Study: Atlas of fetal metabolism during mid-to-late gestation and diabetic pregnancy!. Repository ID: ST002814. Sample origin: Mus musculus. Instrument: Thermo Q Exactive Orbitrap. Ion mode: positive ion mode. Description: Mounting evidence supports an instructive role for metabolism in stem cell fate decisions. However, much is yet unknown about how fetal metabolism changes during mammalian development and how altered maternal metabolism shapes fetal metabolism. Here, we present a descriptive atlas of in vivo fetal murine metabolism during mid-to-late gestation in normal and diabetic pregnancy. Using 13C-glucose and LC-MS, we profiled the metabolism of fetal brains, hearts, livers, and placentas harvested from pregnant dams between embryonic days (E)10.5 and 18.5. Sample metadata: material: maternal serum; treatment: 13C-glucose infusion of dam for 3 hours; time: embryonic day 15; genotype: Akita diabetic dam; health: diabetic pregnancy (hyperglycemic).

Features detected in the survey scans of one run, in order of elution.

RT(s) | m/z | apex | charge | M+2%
647 | 189.1224 | 8.6e3 | - | -
647 | 226.1066 | 8.6e3 | - | -
647 | 186.1063 | 8.2e3 | - | -
647 | 192.1669 | 7.6e3 | - | -
647 | 421.3200 | 7.5e3 | - | -
647 | 462.1442 | 7.0e3 | - | -
650 | 429.0234 | 2.3e5 | 1 | 25
650 | 215.0971 | 5.7e4 | - | -
650 | 444.9975 | 3.8e4 | - | -
650 | 215.0237 | 3.1e4 | - | -
650 | 215.0574 | 2.6e4 | - | -
650 | 212.1741 | 2.0e4 | - | -
650 | 523.0697 | 2.0e4 | - | -
650 | 673.2265 | 2.0e4 | - | -
650 | 288.0371 | 1.8e4 | - | -
650 | 643.0310 | 1.6e4 | - | -
650 | 212.1484 | 1.4e4 | - | -
650 | 157.1219 | 1.1e4 | - | -
650 | 447.3450 | 9.5e3 | - | -
650 | 548.9807 | 9.3e3 | - | -
650 | 117.1022 | 8.4e3 | - | -
653 | 213.1201 | 7.1e4 | - | -
653 | 133.0791 | 5.4e4 | 1 | -
653 | 133.1366 | 5.1e4 | - | -
653 | 252.9709 | 3.8e4 | 1 | -
653 | 451.0046 | 1.2e4 | - | -
653 | 146.1170 | 8.1e3 | - | -
657 | 236.9972 | 1.8e5 | 1 | 9
657 | 133.0556 | 1.0e5 | - | -
657 | 116.0370 | 2.6e4 | - | -
657 | 133.1171 | 2.4e4 | - | -
657 | 561.1124 | 2.0e4 | 1 | -
657 | 133.0892 | 1.9e4 | - | -
657 | 116.1031 | 1.3e4 | - | -
660 | 344.1834 | 1.2e5 | 1 | -
660 | 347.1045 | 1.1e5 | 1 | 13
660 | 177.0864 | 5.5e4 | - | -
660 | 70.0657 | 3.0e4 | - | -
660 | 467.0639 | 2.9e4 | - | -
660 | 369.0863 | 2.5e4 | - | -
